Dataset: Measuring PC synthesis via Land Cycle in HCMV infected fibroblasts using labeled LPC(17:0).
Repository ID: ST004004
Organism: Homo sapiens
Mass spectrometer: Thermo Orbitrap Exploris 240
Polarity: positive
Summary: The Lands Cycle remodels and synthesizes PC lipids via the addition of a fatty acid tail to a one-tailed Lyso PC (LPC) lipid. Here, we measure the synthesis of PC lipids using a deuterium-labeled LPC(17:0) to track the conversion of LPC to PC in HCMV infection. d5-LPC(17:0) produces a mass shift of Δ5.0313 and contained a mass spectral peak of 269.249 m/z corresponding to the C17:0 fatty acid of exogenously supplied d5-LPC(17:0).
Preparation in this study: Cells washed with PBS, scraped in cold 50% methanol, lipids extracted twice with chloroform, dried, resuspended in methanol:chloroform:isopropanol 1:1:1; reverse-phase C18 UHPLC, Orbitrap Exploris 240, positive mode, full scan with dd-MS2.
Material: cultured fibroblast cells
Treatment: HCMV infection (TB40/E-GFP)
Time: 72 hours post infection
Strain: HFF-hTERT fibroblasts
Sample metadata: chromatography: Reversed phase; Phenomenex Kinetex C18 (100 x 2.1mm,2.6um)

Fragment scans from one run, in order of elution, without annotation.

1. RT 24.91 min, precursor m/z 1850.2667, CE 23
- 228.969	1000
- 1312.552	648
- 453.812	500
- 830.279	484
- 1302.494	462
- 523.005	460
- 493.062	455
- 544.506	421

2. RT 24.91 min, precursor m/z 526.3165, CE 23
- 228.963	1000
- 263.751	858
- 59.971	845
- 387.751	826
- 184.154	765
- 294.755	765
- 294.728	748
- 170.081	739
- 153.166	697

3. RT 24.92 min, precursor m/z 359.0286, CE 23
- 202.078	1000
- 203.081	211
- 125.859	153
- 87.982	135
- 157.842	132
- 281.933	129
- 161.009	120
- 85.978	115

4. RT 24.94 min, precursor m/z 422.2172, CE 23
- 202.078	1000
- 228.962	185
- 203.081	176
- 102.933	156
- 64.990	140
- 180.791	134
- 105.077	134
- 271.974	128

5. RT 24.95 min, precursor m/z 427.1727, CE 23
- 427.172	1000
- 202.078	936
- 169.852	164
- 229.965	161
- 112.048	159
- 162.160	149

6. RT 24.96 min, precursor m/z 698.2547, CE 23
- 202.078	1000
- 342.314	208
- 198.887	186
- 384.386	182
- 309.305	162
- 269.187	151

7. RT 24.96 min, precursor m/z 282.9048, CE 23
- 202.077	1000
- 228.971	850
- 228.955	356
- 191.968	191
- 95.905	173
- 85.057	172
- 203.082	171
- 128.064	164
- 54.946	155

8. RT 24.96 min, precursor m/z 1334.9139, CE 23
- 228.971	1000
- 202.078	903
- 228.956	330
- 1128.677	197
- 415.271	185
- 920.255	175
- 425.419	168
- 151.995	165
- 639.040	165
- 203.082	164

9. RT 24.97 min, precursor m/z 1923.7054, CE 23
- 202.078	1000
- 208.678	230
- 1153.687	229
- 305.462	220
- 964.078	195
- 386.500	189
- 424.828	175

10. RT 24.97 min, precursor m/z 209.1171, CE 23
- 209.117	1000
- 135.080	822

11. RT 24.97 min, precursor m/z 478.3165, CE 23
- 88.978	1000
- 469.071	819
- 112.930	768
- 319.258	693
- 88.937	662
- 216.220	648

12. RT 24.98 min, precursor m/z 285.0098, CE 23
- 228.965	1000
- 259.008	512
- 61.941	484

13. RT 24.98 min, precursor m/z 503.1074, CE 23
- 299.061	1000
- 415.038	913
- 281.052	457
- 228.961	411
- 361.230	343
- 435.934	328
- 146.836	314
- 149.045	297
- 194.993	292

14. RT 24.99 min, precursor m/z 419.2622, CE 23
- 202.066	1000
- 84.940	502
- 185.940	458
- 112.944	428

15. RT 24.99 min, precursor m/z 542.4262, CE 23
- 228.972	1000
- 101.945	459
- 507.917	447
- 167.171	406

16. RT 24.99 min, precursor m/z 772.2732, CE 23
- 374.690	1000
- 552.069	965
- 662.053	924
- 159.825	881
- 443.337	874
- 355.101	856
- 401.338	852
- 393.170	834
- 663.510	811
- 97.118	771

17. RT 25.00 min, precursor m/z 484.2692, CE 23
- 484.275	1000
- 228.961	314
- 172.988	284
- 132.150	266
- 120.873	262
- 58.053	247

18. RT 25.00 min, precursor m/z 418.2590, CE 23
- 103.695	1000
- 79.387	950
- 83.840	942
- 79.531	923
- 141.718	923
- 62.266	909
- 311.283	892
- 119.365	881
- 89.617	858

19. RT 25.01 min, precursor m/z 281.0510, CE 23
- 281.051	1000
- 51.455	317
- 54.812	297
- 207.923	289
- 54.086	271

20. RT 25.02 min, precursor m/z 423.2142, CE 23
- 423.213	1000
- 202.089	137
- 228.971	120
- 62.961	70
- 381.802	67
- 236.109	65
- 65.984	60

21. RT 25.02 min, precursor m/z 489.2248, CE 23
- 489.225	1000
- 228.970	318
- 202.089	100
- 273.766	60
- 274.706	53
- 165.040	53
- 232.021	50

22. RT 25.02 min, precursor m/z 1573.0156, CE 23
- 228.966	1000
- 202.089	226
- 509.067	144
- 703.873	141
- 378.668	127
- 175.198	124
- 872.690	123
- 272.001	121
- 569.117	119
- 460.892	115

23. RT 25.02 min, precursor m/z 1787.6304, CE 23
- 1464.857	1000
- 226.159	944
- 1767.093	929
- 272.424	878
- 330.855	859
- 152.123	765

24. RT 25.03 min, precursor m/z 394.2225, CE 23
- 202.089	1000
- 228.968	667
- 213.192	658
- 112.986	595
- 346.174	583
- 95.070	531
- 243.928	528
- 119.971	525

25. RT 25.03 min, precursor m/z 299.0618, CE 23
- 225.128	1000
- 299.062	894
- 64.988	726
- 239.740	630
- 209.795	590

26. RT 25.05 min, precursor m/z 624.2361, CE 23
- 202.066	1000
- 228.966	866
- 88.978	633
- 104.060	586
- 310.848	567
- 412.252	448

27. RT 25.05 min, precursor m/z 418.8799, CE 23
- 202.089	1000
- 228.962	551
- 395.680	472
- 56.050	449
- 135.172	446

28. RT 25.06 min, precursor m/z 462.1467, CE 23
- 215.858	1000
- 160.134	981
- 325.991	975
- 172.792	966
- 92.947	933
- 175.937	925
- 138.012	864
- 106.928	830

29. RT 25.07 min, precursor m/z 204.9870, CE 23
- 204.987	1000
- 88.978	243
- 112.886	179
- 143.126	158
- 139.980	150
- 47.000	148
- 135.902	144
- 79.025	144

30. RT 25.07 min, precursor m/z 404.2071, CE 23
- 228.962	1000
- 55.084	814
- 131.849	749
- 178.997	694

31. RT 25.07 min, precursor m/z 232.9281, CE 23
- 228.967	1000
- 88.978	687
- 96.011	470
- 85.908	466
- 130.149	452
- 97.020	449

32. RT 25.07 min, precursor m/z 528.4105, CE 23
- 524.829	1000
- 181.229	920
- 173.049	888
- 61.908	886
- 262.822	868
- 120.850	810
- 126.891	779

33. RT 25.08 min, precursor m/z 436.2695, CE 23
- 389.411	1000
- 194.048	995
- 99.115	953
- 53.991	940
- 216.949	872
- 98.947	814

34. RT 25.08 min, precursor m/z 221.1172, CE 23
- 221.117	1000
- 90.977	252
- 50.046	48

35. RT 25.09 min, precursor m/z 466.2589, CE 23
- 202.066	1000
- 95.988	620
- 105.883	605
- 346.270	605
- 94.065	576
- 214.129	559
- 81.921	544
- 93.857	531
- 228.970	518

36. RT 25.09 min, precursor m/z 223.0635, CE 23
- 223.063	1000
- 161.183	217
- 150.966	208
- 133.855	202

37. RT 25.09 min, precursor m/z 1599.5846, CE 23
- 920.129	1000
- 315.800	993
- 981.388	952
- 158.924	864
- 177.053	842
- 1116.696	838
- 165.906	796

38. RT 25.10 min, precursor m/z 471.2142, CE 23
- 471.213	1000
- 202.066	401
- 404.450	185
- 65.882	174

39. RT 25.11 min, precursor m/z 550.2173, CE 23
- 228.967	1000
- 358.378	704
- 353.825	681
- 172.900	673
- 198.137	671
- 72.006	643
- 122.100	638
- 455.865	622
- 304.987	563

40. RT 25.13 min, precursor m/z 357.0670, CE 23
- 357.067	1000
- 287.007	174
- 73.047	108
- 285.010	67
- 79.061	66
- 133.046	66
- 92.863	57
- 86.000	54
- 51.035	51

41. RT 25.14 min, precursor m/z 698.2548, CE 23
- 228.966	1000
- 177.233	688
- 87.624	617
- 80.601	602
- 201.336	582
- 94.164	567
- 82.022	542
- 81.350	530
- 74.283	516

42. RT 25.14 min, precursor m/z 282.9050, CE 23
- 171.786	1000
- 180.872	981
- 88.089	974

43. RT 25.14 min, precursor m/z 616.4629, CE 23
- 497.417	1000
- 228.964	939
- 262.229	887
- 117.856	885
- 178.039	869
- 110.145	854
- 120.039	853

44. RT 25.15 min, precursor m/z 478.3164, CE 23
- 372.129	1000
- 279.797	944
- 468.040	877
- 296.902	875
- 121.946	838
- 187.931	826
- 157.988	802

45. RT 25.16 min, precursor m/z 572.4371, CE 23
- 228.971	1000
- 228.956	272
- 202.089	265
- 275.211	169
- 187.111	165

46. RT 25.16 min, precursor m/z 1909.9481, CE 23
- 415.459	1000
- 410.288	852
- 1756.788	836
- 847.404	796
- 274.111	777
- 384.717	757
- 629.099	752
- 354.542	751
- 298.964	729

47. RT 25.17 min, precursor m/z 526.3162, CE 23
- 228.966	1000
- 470.880	142
- 510.030	133
- 149.656	126
- 66.508	121
- 97.517	120
- 61.623	112

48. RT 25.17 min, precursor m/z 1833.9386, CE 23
- 228.962	1000
- 355.076	175
- 1425.319	170
- 275.252	160
- 356.827	158
- 163.391	155
- 379.494	147
- 687.854	146
- 305.362	139

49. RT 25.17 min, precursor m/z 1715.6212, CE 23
- 634.748	1000
- 1202.759	903
- 214.375	725
- 162.746	693

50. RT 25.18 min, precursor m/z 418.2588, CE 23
- 228.969	1000
- 78.929	732
- 189.179	683
- 58.049	669
- 401.791	642
- 148.008	592
- 108.968	588

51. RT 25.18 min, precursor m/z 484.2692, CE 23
- 484.276	1000
- 228.971	839
- 88.978	323
- 236.820	282
- 362.892	261
- 189.931	257
- 332.098	227

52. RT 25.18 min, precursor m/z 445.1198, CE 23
- 202.078	1000
- 359.029	154
- 183.897	147
- 266.895	145
- 433.210	138
- 53.075	132
- 53.953	132

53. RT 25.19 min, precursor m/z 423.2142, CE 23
- 423.214	1000
- 202.078	305
- 228.962	82
- 228.974	66
- 133.982	56
- 86.009	55
- 54.895	54
- 83.926	52

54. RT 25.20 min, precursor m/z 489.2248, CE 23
- 489.225	1000
- 202.078	345
- 153.161	64
- 159.809	62
- 418.997	59
- 273.143	59
- 228.973	57
- 371.087	56
- 309.092	54
- 366.799	53

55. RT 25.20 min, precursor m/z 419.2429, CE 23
- 202.078	1000
- 228.965	372
- 169.894	187
- 71.966	183
- 313.954	178
- 138.893	167
- 98.879	153

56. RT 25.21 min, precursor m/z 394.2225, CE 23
- 202.078	1000
- 228.968	333
- 88.978	233
- 60.997	197
- 228.955	193
- 66.987	192
- 318.793	185
- 174.832	182
- 203.082	178
- 76.109	174

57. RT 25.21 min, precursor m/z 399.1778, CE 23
- 399.178	1000
- 202.078	148
- 228.961	138
- 228.976	46
- 321.189	22
- 251.894	20

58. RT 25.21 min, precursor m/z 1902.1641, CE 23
- 202.078	1000
- 228.968	386
- 1743.196	192
- 554.254	187
- 679.203	171
- 158.455	166
- 489.032	162
- 889.025	160
- 180.138	159
- 211.384	156

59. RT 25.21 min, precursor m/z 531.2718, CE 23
- 202.078	1000
- 531.272	938
- 495.940	224
- 426.051	220
- 483.875	219
- 215.110	204

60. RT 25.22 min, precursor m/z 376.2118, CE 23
- 202.077	1000
- 228.969	248
- 88.978	246
- 142.863	166
- 327.318	151
- 59.024	149
